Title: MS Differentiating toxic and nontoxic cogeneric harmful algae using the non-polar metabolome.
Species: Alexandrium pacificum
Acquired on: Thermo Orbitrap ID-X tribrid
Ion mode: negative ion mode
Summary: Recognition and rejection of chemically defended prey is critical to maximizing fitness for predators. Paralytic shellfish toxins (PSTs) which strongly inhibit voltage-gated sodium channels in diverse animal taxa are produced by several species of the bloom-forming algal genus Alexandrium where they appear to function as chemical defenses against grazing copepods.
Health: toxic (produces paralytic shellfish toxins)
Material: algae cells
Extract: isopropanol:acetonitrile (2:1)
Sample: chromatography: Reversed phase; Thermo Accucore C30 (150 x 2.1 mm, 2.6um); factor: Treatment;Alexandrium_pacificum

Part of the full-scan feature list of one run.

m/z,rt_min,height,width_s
800.485,5.43,2.8e5,7
1037.511,5.43,2.3e5,6
159.975,5.43,2.1e5,12
509.459,5.43,1.8e5,4
1147.950,5.43,1.5e5,3
1059.493,5.43,1.3e5,4
693.531,5.43,1.3e5,5
1041.581,5.44,6.4e5,7
1636.047,5.44,3.4e5,4
913.534,5.44,3.2e5,5
897.662,5.44,1.6e5,5
691.515,5.45,2.2e5,7
791.545,5.45,1.7e5,4
743.583,5.45,1.5e5,7
701.492,5.46,7.3e5,6
367.358,5.46,6.4e5,5
1353.032,5.46,5.4e5,4
467.284,5.46,5.1e5,5
952.547,5.46,4.8e5,9
1305.900,5.46,2.8e5,4
579.535,5.46,1.4e5,8
759.587,5.46,1.3e5,4
1033.881,5.47,5.2e5,4
1378.044,5.47,5.0e5,4
1290.907,5.47,4.8e5,3
825.498,5.47,4.3e5,7
1289.905,5.47,3.7e5,4
1163.381,5.47,1.8e5,4
1381.025,5.47,1.7e5,6
858.595,5.48,2.9e5,4
900.621,5.48,2.5e5,5
735.589,5.48,2.0e5,6
761.605,5.48,1.8e5,6
707.656,5.49,3.5e5,8
577.520,5.49,3.5e5,9
537.526,5.49,1.7e5,6
887.626,5.49,1.2e5,6
521.495,5.49,2.9e5,12
689.645,5.49,1.6e5,22
1380.021,5.49,1.5e5,5
1504.092,5.50,2.0e5,4
827.539,5.51,6.5e5,5
248.961,5.51,2.6e5,4
537.490,5.51,1.9e5,17
1406.037,5.51,1.7e5,4
823.515,5.52,2.1e5,6
998.697,5.52,1.3e5,7
880.578,5.53,3.3e5,4
951.545,5.54,2.9e5,5
523.511,5.54,2.5e5,22
595.542,5.54,2.4e5,6
858.548,5.54,1.3e5,4
694.563,5.56,4.9e5,6
345.104,5.56,1.9e5,10
884.564,5.57,8.4e5,5
802.569,5.58,4.2e5,5
719.594,5.58,2.7e5,5
799.582,5.58,2.3e5,5
645.495,5.58,1.8e5,6
697.468,5.59,3.5e5,3
691.500,5.60,5.8e5,5
293.176,5.60,3.4e5,24
819.586,5.60,2.8e5,5
745.599,5.60,1.7e5,5
757.562,5.60,1.4e5,4
1153.942,5.61,7.1e5,3
789.565,5.61,7.1e5,4
745.610,5.61,3.6e5,3
1179.942,5.61,2.8e5,3
787.594,5.61,2.7e5,6
591.535,5.61,2.5e5,10
585.473,5.61,1.9e5,5
1152.946,5.61,1.8e5,3
1038.545,5.61,1.4e5,4
773.620,5.61,1.9e5,5
721.671,5.61,1.5e5,4
774.624,5.61,1.5e5,4
1089.667,5.62,1.3e5,4
1179.959,5.63,2.9e5,3
610.541,5.63,1.4e5,5
1205.957,5.63,1.4e5,3
535.474,5.64,3.0e5,6
535.511,5.64,1.4e5,9
942.660,5.65,3.3e5,7
1091.992,5.65,1.5e5,3
1860.380,5.66,5.2e5,4
805.620,5.66,3.7e5,4
881.652,5.66,3.1e5,6
1205.974,5.66,3.0e5,5
1015.976,5.66,2.4e5,4
997.693,5.66,1.4e5,6
611.489,5.67,4.8e5,4
733.672,5.67,1.9e5,18
1231.973,5.67,1.7e5,4
173.436,5.67,1.6e5,7
998.550,5.67,1.3e5,4
737.536,5.68,3.2e5,4
551.506,5.68,2.7e5,6
691.661,5.68,2.6e5,8
847.646,5.68,1.7e5,4
